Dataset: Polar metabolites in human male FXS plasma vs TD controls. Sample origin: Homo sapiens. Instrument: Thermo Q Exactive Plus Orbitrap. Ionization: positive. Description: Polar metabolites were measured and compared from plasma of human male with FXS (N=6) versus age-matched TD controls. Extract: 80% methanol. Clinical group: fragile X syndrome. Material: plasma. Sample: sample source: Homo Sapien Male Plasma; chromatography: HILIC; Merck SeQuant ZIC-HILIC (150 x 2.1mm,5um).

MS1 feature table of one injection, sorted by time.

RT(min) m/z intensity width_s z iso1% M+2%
3.53 196.133 1.5e5 37 - - -
3.53 220.119 8.9e4 30 - - -
3.53 177.095 7.6e4 121 - - -
3.53 255.155 7.1e4 102 - - -
3.53 160.062 5.4e4 45 - - -
3.53 206.129 5.4e4 17 - - -
3.55 299.138 3.4e5 6 - - -
3.55 198.079 2.9e5 55 - - -
3.55 278.247 1.7e5 22 - - -
3.55 128.126 1.6e5 88 - - -
3.55 154.053 1.5e5 58 - - -
3.55 177.139 9.4e4 69 - - -
3.55 92.058 7.4e4 70 - - -
3.55 261.087 7.3e4 23 - - -
3.55 228.134 6.2e4 10 - - -
3.57 239.106 4.8e5 122 - - -
3.57 84.081 4.8e5 14 - - -
3.57 142.097 1.5e5 105 - - -
3.57 138.066 1.4e5 124 - - -
3.57 193.133 1.4e5 156 - - -
3.57 221.130 1.1e5 23 - - -
3.57 144.113 1.1e5 124 - - -
3.57 142.050 1.0e5 124 - - -
3.57 229.118 1.0e5 85 - - -
3.57 230.149 9.6e4 66 - - -
3.57 209.096 7.6e4 35 - - -
3.57 108.081 7.2e4 83 - - -
3.57 129.139 6.7e4 29 - - -
3.57 164.082 5.9e4 56 - - -
3.57 147.076 5.9e4 14 - - -
3.57 161.128 5.7e4 14 - - -
3.57 178.046 4.7e4 30 - - -
3.60 139.050 5.2e5 22 - - -
3.60 178.129 2.5e5 47 - - -
3.60 107.061 1.3e5 118 - - -
3.60 153.102 1.3e5 114 - - -
3.60 118.082 1.0e5 17 - - -
3.60 270.315 9.9e4 30 - - -
3.60 163.086 9.2e4 119 - - -
3.60 205.097 7.2e4 58 - - -
3.60 120.081 6.8e4 32 - - -
3.60 242.115 6.1e4 20 - - -
3.60 106.053 5.8e4 73 - - -
3.60 161.071 5.4e4 53 - - -
3.60 228.123 5.3e4 24 - - -
3.62 181.061 1.6e5 19 - - -
3.62 122.085 7.5e4 26 - - -
3.62 211.144 6.0e4 23 - - -
3.65 97.992 3.3e5 10 - - -
3.65 101.071 2.2e5 10 - - -
3.65 137.082 2.1e5 101 - - -
3.65 122.071 2.1e5 112 - - -
3.65 151.097 1.9e5 19 - - -
3.65 126.066 1.6e5 111 - - -
3.65 155.154 1.5e5 39 - - -
3.65 85.040 1.5e5 9 - - -
3.65 383.217 1.5e5 14 - - -
3.65 87.056 1.2e5 14 - - -
3.65 131.081 1.1e5 17 - - -
3.65 89.071 9.6e4 125 - - -
3.65 126.077 8.2e4 119 - - -
3.65 117.066 7.5e4 33 - - -
3.65 284.197 7.4e4 13 - - -
3.65 223.107 7.2e4 112 - - -
3.65 93.045 7.2e4 17 - - -
3.65 100.051 7.0e4 11 - - -
3.65 207.088 7.0e4 20 - - -
3.65 172.133 6.6e4 56 - - -
3.65 171.138 6.3e4 111 - - -
3.65 100.040 6.1e4 48 - - -
3.65 144.138 5.9e4 19 - - -
3.65 123.067 5.4e4 27 - - -
3.65 215.157 5.3e4 30 - - -
3.65 222.123 5.3e4 24 - - -
3.65 222.148 5.3e4 19 - - -
3.69 120.044 5.7e4 22 - - -
3.72 126.103 4.0e5 82 - - -
3.72 128.082 3.1e5 162 - - -
3.72 149.071 2.0e5 167 - - -
3.72 244.154 9.6e4 23 - - -
3.72 182.092 8.6e4 91 - - -
3.72 195.076 8.6e4 69 - - -
3.72 170.092 6.0e4 46 - - -
3.74 279.159 1.2e5 154 - - -
3.74 104.111 8.7e4 22 - - -
3.74 286.103 6.7e4 13 - - -
3.74 116.090 6.5e4 24 - - -
3.74 139.098 6.1e4 45 - - -
3.74 203.139 5.5e4 13 - - -
3.74 159.149 4.3e4 17 - - -
3.77 257.980 3.0e5 17 - - -
3.77 271.074 2.4e5 23 - - -
3.77 160.133 1.5e5 23 - - -
3.77 122.077 7.5e4 59 - - -
3.77 96.064 6.7e4 52 - - -
3.77 366.336 5.7e4 23 - - -
3.77 231.080 4.6e4 11 - - -
3.77 143.039 4.2e4 14 - - -
3.79 421.173 5.6e4 11 - - -
3.79 103.087 5.5e4 22 - - -
3.79 145.108 4.7e4 9 - - -
3.81 154.061 1.8e5 20 - - -
3.81 137.046 1.4e5 33 - - -
3.81 119.086 1.2e5 73 - - -
3.81 263.081 9.1e4 125 - - -
3.81 234.185 6.5e4 40 - - -
3.81 75.056 6.4e4 56 - - -
3.81 183.077 6.0e4 35 - - -
3.81 87.044 4.0e4 10 - - -
3.81 223.065 3.7e4 12 - - -
3.84 102.128 4.3e5 290 - - -
3.84 150.055 1.6e5 20 - - -
3.84 185.092 1.6e5 174 - - -
3.84 114.128 1.5e5 35 - - -
3.84 180.102 1.1e5 55 - - -
3.84 179.081 6.6e4 115 - - -
3.84 200.058 6.0e4 59 - - -
3.84 132.056 5.2e4 43 - - -
3.84 124.052 4.3e4 14 - - -
3.86 91.055 4.5e5 14 - - -
3.86 168.066 1.5e5 27 - - -
3.86 228.134 5.5e4 40 - - -
3.86 164.118 5.4e4 53 - - -
3.86 175.086 5.1e4 14 - - -
3.86 219.134 4.5e4 16 - - -
3.89 230.248 2.0e5 33 1 24 -
3.89 109.076 1.8e5 138 - - -
3.91 283.103 8.3e4 17 - - -
3.91 418.142 4.4e4 19 - - -
3.93 151.061 4.9e5 23 - - -
3.93 138.055 1.4e5 40 - - -
3.93 215.102 9.0e4 128 - - -
3.93 192.113 8.8e4 118 - - -
3.93 97.040 7.6e4 39 - - -
3.93 146.060 5.7e4 24 - - -
3.93 206.067 5.7e4 12 - - -
3.93 198.112 5.4e4 20 - - -
3.93 811.603 4.0e4 9 - - -
3.96 180.088 1.2e5 35 - - -
3.96 550.628 9.8e4 72 - - -
3.96 312.130 9.0e4 24 - - -
3.96 112.112 8.1e4 33 - - -
3.96 133.076 7.9e4 88 - - -
3.96 141.051 4.7e4 45 - - -
3.98 240.102 3.8e5 22 - - -
3.98 206.117 1.3e5 35 - - -
3.98 212.103 1.1e5 13 - - -
3.98 206.081 9.0e4 27 - - -
3.98 122.060 4.9e4 26 - - -
3.98 128.143 3.8e4 9 - - -
4.01 263.139 1.3e5 23 - - -
4.01 236.035 9.1e4 119 - - -
4.01 179.119 8.7e4 19 - - -
4.01 197.092 8.1e4 96 - - -
4.01 162.077 7.3e4 98 - - -
4.01 205.118 7.2e4 37 - - -
4.01 156.102 7.0e4 35 - - -
4.01 257.959 6.8e4 75 - - -
4.01 187.071 5.6e4 26 - - -
4.01 252.144 4.1e4 10 - - -
4.01 100.087 4.0e4 20 - - -
4.01 164.070 3.5e4 12 - - -
4.03 287.123 1.4e5 26 - - -
4.03 170.081 1.2e5 50 - - -
4.03 121.076 5.9e4 40 - - -
4.03 146.137 5.0e4 14 - - -
4.03 135.092 4.4e4 9 - - -
4.05 97.076 3.5e5 139 - - -
4.05 158.117 1.5e5 27 - - -
4.05 104.111 7.6e4 19 - - -
4.05 160.062 6.3e4 12 - - -
4.05 319.165 6.0e4 19 - - -
4.05 222.149 5.5e4 23 - - -
4.05 119.060 5.4e4 45 - - -
4.05 278.903 4.3e4 13 - - -
4.08 132.121 1.2e5 128 - - -
4.08 122.086 8.0e4 10 - - -
4.08 210.076 6.1e4 12 - - -
4.08 193.108 4.6e4 20 - - -
4.10 227.102 6.6e4 99 - - -
4.10 309.105 5.4e4 9 - - -
4.13 187.108 3.2e5 43 - - -
4.13 167.081 2.2e5 131 - - -
4.13 190.097 8.9e4 111 - - -
4.13 214.099 8.2e4 78 - - -
4.13 178.098 8.2e4 32 - - -
4.13 212.139 7.9e4 63 - - -
4.13 277.094 6.2e4 40 - - -
4.13 421.173 5.5e4 30 - - -
4.13 168.102 4.6e4 6 - - -
4.13 215.158 4.5e4 33 - - -
4.13 182.117 4.3e4 13 - - -
4.15 128.071 4.1e5 36 - - -
4.15 200.237 7.1e4 121 - - -
4.15 154.072 6.3e4 10 - - -
4.15 207.028 4.6e4 25 - - -
4.15 172.112 4.3e4 16 - - -
4.17 210.124 7.3e4 127 - - -
4.17 112.040 7.0e4 94 - - -
4.17 261.087 5.2e4 30 - - -
